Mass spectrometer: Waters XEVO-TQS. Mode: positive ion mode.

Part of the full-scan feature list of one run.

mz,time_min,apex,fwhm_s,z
85.010,3.76,2.3e6,16,-
129.967,3.76,2.3e6,22,-
112.676,3.76,2.2e6,35,-
216.929,3.79,2.8e6,31,-
282.883,3.79,2.3e6,20,-
292.551,3.79,2.2e6,12,-
282.947,3.79,2.1e6,24,-
84.050,3.79,1.8e6,22,-
112.100,3.82,4.0e6,29,-
111.780,3.82,3.6e6,18,-
86.996,3.82,3.1e6,29,-
112.356,3.82,3.0e6,18,-
86.932,3.82,3.0e6,51,-
112.292,3.82,2.9e6,43,-
280.642,3.82,2.8e6,37,-
86.676,3.82,2.3e6,20,-
178.700,3.82,2.0e6,24,-
158.080,3.82,2.0e6,22,-
111.075,3.86,6.3e6,12,-
150.267,3.86,3.7e6,73,-
178.636,3.86,2.7e6,71,-
216.865,3.86,2.5e6,29,-
283.011,3.86,2.3e6,16,-
134.002,3.86,2.2e6,43,-
100.829,3.86,1.9e6,39,-
182.030,3.89,1.8e7,12,-
182.350,3.89,1.6e7,12,-
182.542,3.89,1.0e7,10,-
181.646,3.89,9.0e6,12,-
111.139,3.89,7.1e6,12,-
111.267,3.89,6.4e6,18,-
182.606,3.89,6.2e6,14,-
110.819,3.89,4.5e6,18,-
182.670,3.89,3.7e6,14,-
183.118,3.89,3.5e6,10,-
112.804,3.89,3.5e6,22,-
183.182,3.89,3.4e6,14,-
182.990,3.89,3.3e6,10,-
183.375,3.89,2.8e6,12,-
183.246,3.89,2.7e6,8,-
182.926,3.89,2.7e6,12,-
182.734,3.89,2.6e6,16,-
102.302,3.89,2.4e6,55,-
149.627,3.89,2.4e6,24,-
219.234,3.89,2.0e6,16,-
149.307,3.89,2.0e6,37,-
162.755,3.89,1.5e6,10,-
182.158,3.93,2.3e7,12,-
182.286,3.93,2.0e7,12,-
182.222,3.93,1.8e7,10,-
182.094,3.93,1.8e7,12,-
181.902,3.93,1.7e7,12,-
181.966,3.93,1.7e7,12,-
182.414,3.93,1.7e7,10,-
181.838,3.93,1.7e7,12,-
181.774,3.93,1.6e7,12,-
181.710,3.93,1.4e7,12,-
182.478,3.93,1.2e7,12,-
110.947,3.93,6.4e6,10,-
183.054,3.93,3.6e6,14,-
113.317,3.93,3.5e6,24,-
177.355,3.93,3.4e6,126,-
87.124,3.93,3.3e6,27,-
183.311,3.93,3.3e6,10,-
113.125,3.93,3.3e6,45,-
222.948,3.93,3.2e6,43,-
86.804,3.93,3.2e6,18,-
221.668,3.93,3.1e6,49,-
194.389,3.93,2.6e6,116,-
68.616,3.93,2.3e6,57,-
112.740,3.93,2.1e6,43,-
69.320,3.93,2.0e6,61,-
235.947,3.93,1.9e6,24,-
179.212,3.96,3.1e6,47,-
133.938,3.96,2.6e6,49,-
87.252,3.96,2.5e6,24,-
179.340,3.96,2.1e6,41,-
162.947,3.96,1.8e6,12,-
179.084,3.99,3.9e6,49,-
217.249,3.99,3.7e6,24,-
207.260,3.99,1.8e6,14,-
128.622,4.03,2.9e6,51,-
178.892,4.03,2.8e6,98,-
224.421,4.03,2.5e6,12,-
101.149,4.03,2.4e6,35,-
235.307,4.03,2.1e6,29,-
236.203,4.03,2.0e6,18,-
238.829,4.03,1.7e6,18,-
83.666,4.03,1.6e6,12,-
181.582,4.06,4.0e6,33,-
177.419,4.06,3.4e6,29,-
133.873,4.06,2.5e6,41,-
129.327,4.06,2.4e6,63,-
179.404,4.06,2.3e6,18,-
130.351,4.06,1.7e6,20,-
223.717,4.10,3.3e6,57,-
171.528,4.10,3.2e6,41,-
129.199,4.10,3.2e6,151,-
129.775,4.10,2.9e6,20,-
224.165,4.10,2.9e6,8,-
280.770,4.10,2.5e6,24,-
178.828,4.10,2.3e6,75,-
239.149,4.10,2.2e6,41,-
294.985,4.10,1.8e6,39,-
158.208,4.10,1.8e6,14,-
223.268,4.10,1.8e6,12,-
100.445,4.13,3.3e6,63,-
68.744,4.13,3.1e6,169,-
235.115,4.13,3.1e6,31,-
102.046,4.13,2.9e6,27,-
100.893,4.13,2.8e6,49,-
148.538,4.13,2.2e6,24,-
100.637,4.13,1.9e6,18,-
157.952,4.16,3.2e6,33,-
87.572,4.16,3.1e6,118,-
126.061,4.16,2.6e6,35,-
168.838,4.16,2.4e6,16,-
68.551,4.16,1.6e6,12,-
218.722,4.16,1.5e6,14,-
293.448,4.20,3.9e6,155,-
113.253,4.20,3.4e6,43,-
199.384,4.20,3.1e6,149,-
111.011,4.23,1.1e7,20,-
110.883,4.23,1.0e7,20,-
111.075,4.23,9.6e6,14,-
110.819,4.23,9.4e6,16,-
110.947,4.23,9.3e6,16,-
111.267,4.23,8.3e6,14,-
111.139,4.23,7.8e6,18,-
111.203,4.23,6.9e6,18,-
110.627,4.23,6.0e6,12,-
111.396,4.23,3.8e6,12,-
198.807,4.23,2.8e6,49,-
238.893,4.23,1.8e6,10,-
130.992,4.27,1.2e7,12,-
130.864,4.27,1.1e7,10,-
130.736,4.27,9.3e6,10,-
130.928,4.27,8.7e6,10,-
130.800,4.27,8.5e6,8,-
131.312,4.27,6.6e6,27,-
131.056,4.27,5.8e6,16,-
131.376,4.27,4.8e6,20,-
68.936,4.27,3.5e6,143,-
157.888,4.27,2.9e6,35,-
125.997,4.27,2.9e6,16,-
195.413,4.27,2.1e6,16,-
117.671,4.27,1.9e6,20,-
228.391,4.27,1.5e6,10,-
110.755,4.30,7.8e6,22,-
110.691,4.30,7.0e6,20,-
111.331,4.30,5.5e6,18,-
112.164,4.30,4.6e6,57,-
111.908,4.30,4.0e6,24,-
111.972,4.30,3.8e6,16,-
112.228,4.30,3.7e6,22,-
224.165,4.30,3.7e6,29,-
223.973,4.30,3.6e6,37,-
112.100,4.30,3.4e6,22,-
224.357,4.30,2.9e6,94,-
173.129,4.30,2.2e6,18,-
219.042,4.30,1.9e6,16,-
163.075,4.30,1.6e6,20,-
282.691,4.33,1.6e6,20,-
222.500,4.37,3.5e6,51,-
113.893,4.37,3.3e6,159,-
84.882,4.37,3.2e6,20,-
176.843,4.37,3.2e6,65,-
117.800,4.37,3.1e6,92,-
84.946,4.37,3.0e6,20,-
234.923,4.37,2.4e6,39,-
83.922,4.37,2.4e6,14,-
83.858,4.37,1.9e6,10,-
178.572,4.40,3.2e6,73,-
148.602,4.40,2.8e6,45,-
101.725,4.40,2.6e6,22,-
235.179,4.40,2.1e6,22,-
102.174,4.44,2.7e6,14,-
280.962,4.44,2.3e6,22,-
128.814,4.47,3.8e6,51,-
179.084,4.47,3.3e6,31,-
101.917,4.47,3.3e6,14,-
101.982,4.47,2.9e6,29,-
217.441,4.47,2.8e6,47,-
193.684,4.47,2.7e6,33,-
149.627,4.47,1.9e6,16,-
217.377,4.50,3.0e6,90,-
227.559,4.50,2.3e6,39,-
113.317,4.50,2.3e6,22,-
178.828,4.50,2.3e6,18,-
179.340,4.54,3.4e6,16,-
149.243,4.54,2.9e6,61,-
101.149,4.54,2.9e6,16,-
453.452,4.54,2.7e6,22,-
239.213,4.54,2.6e6,20,-
453.132,4.54,2.5e6,22,-
295.113,4.54,2.3e6,31,-
238.765,4.54,2.1e6,16,-
114.277,4.57,4.1e6,65,-
393.204,4.57,3.6e6,18,-
195.285,4.57,3.6e6,53,-
